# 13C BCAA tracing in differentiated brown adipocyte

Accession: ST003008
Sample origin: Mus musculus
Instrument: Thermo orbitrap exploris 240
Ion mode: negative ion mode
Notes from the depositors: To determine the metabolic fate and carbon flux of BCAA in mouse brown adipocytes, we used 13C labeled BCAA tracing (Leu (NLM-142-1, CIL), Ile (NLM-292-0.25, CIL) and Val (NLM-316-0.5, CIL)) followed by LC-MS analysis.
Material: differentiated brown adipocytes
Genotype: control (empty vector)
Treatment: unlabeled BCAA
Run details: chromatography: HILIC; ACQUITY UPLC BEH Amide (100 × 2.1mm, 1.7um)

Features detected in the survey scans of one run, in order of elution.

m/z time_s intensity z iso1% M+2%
323.0403 225 2.9e5 - - -
159.0299 225 2.9e5 - - -
224.0677 225 2.7e5 - - -
136.8917 225 2.7e5 - - -
171.8319 225 2.6e5 - - -
153.9816 225 2.5e5 - - -
165.8374 225 2.5e5 - - -
108.9020 225 2.4e5 - - -
128.9992 225 2.3e5 - - -
203.0743 225 2.3e5 - - -
275.1039 225 2.2e5 - - -
163.8403 225 2.1e5 - - -
199.0590 225 2.0e5 - - -
96.9698 225 2.0e5 - - -
223.0216 225 1.7e5 - - -
251.0804 225 1.7e5 - - -
258.0555 225 1.7e5 - - -
172.0210 225 1.7e5 - - -
287.0636 225 1.6e5 - - -
96.9221 225 1.6e5 - - -
261.0553 225 1.6e5 - - -
130.9963 225 1.6e5 - - -
360.1242 225 1.5e5 - - -
203.0855 225 1.5e5 - - -
332.0384 225 1.3e5 - - -
325.0374 225 1.2e5 - - -
203.0868 225 1.2e5 - - -
173.8291 225 1.2e5 - - -
290.0453 225 1.2e5 - - -
367.0116 225 1.1e5 - - -
197.0934 225 1.1e5 - - -
368.0144 225 9.9e4 - - -
227.0673 225 9.9e4 - - -
161.0357 225 9.9e4 - - -
110.8991 225 9.5e4 - - -
88.0404 225 9.2e4 - - -
194.0571 225 8.7e4 - - -
323.0225 225 8.6e4 - - -
160.9355 225 8.5e4 - - -
197.0569 225 8.4e4 - - -
162.0422 225 8.4e4 - - -
201.0349 225 8.2e4 - - -
119.9470 225 6.5e5 - - -
255.0624 225 4.1e5 - - -
121.9441 225 2.1e5 - - -
116.9286 225 1.2e5 - - -
135.9210 225 8.5e4 - - -
99.0281 226 3.3e5 - - -
250.0253 226 3.1e5 - - -
274.0701 226 2.4e5 - - -
223.0824 226 1.2e5 - - -
350.0586 226 9.6e4 - - -
166.0146 226 9.2e4 - - -
177.9056 226 8.7e4 - - -
155.0018 227 5.5e5 - - -
103.0401 227 2.3e5 1 15 -
554.3469 227 1.4e5 - - -
274.1298 227 1.1e5 - - -
356.1031 227 9.5e4 - - -
266.0284 228 2.5e5 - - -
239.0094 228 2.5e5 - - -
106.0411 228 1.9e5 - - -
109.0408 228 1.6e5 - - -
163.0399 228 9.8e4 - - -
217.0272 228 8.3e4 - - -
103.0401 229 1.0e6 1 3 -
163.0513 229 1.5e5 - - -
182.9887 229 1.1e5 - - -
207.9534 229 8.8e4 - - -
204.9245 229 8.0e4 - - -
283.0509 230 1.2e5 - - -
201.0671 230 1.2e5 - - -
164.0579 230 1.1e5 - - -
319.0276 230 1.0e5 - - -
346.0459 230 1.5e5 - - -
305.0967 230 1.0e5 - - -
124.9841 230 9.2e4 - - -
112.0041 230 8.2e4 - - -
301.0891 231 1.4e5 - - -
222.9644 231 7.8e4 - - -
162.9399 232 8.1e4 - - -
436.2833 233 4.0e5 1 23 -
582.3783 233 9.0e4 - - -
188.0929 234 6.4e5 - - -
474.0761 235 1.2e5 1 20 -
172.0979 235 1.1e5 - - -
139.9846 235 2.8e5 - - -
224.9622 235 2.4e5 - - -
284.0625 235 8.0e4 - - -
176.0387 236 6.4e5 - - -
554.3468 236 6.1e5 1 27 -
557.3212 236 1.6e5 - - -
530.3024 236 1.3e5 - - -
143.0714 237 9.5e4 - - -
173.0455 238 5.8e5 - - -
552.3312 238 1.6e5 - - -
540.3312 238 1.1e5 1 28 -
203.0497 239 1.6e5 - - -
478.2941 239 1.1e5 - - -
190.0544 240 8.3e5 - - -
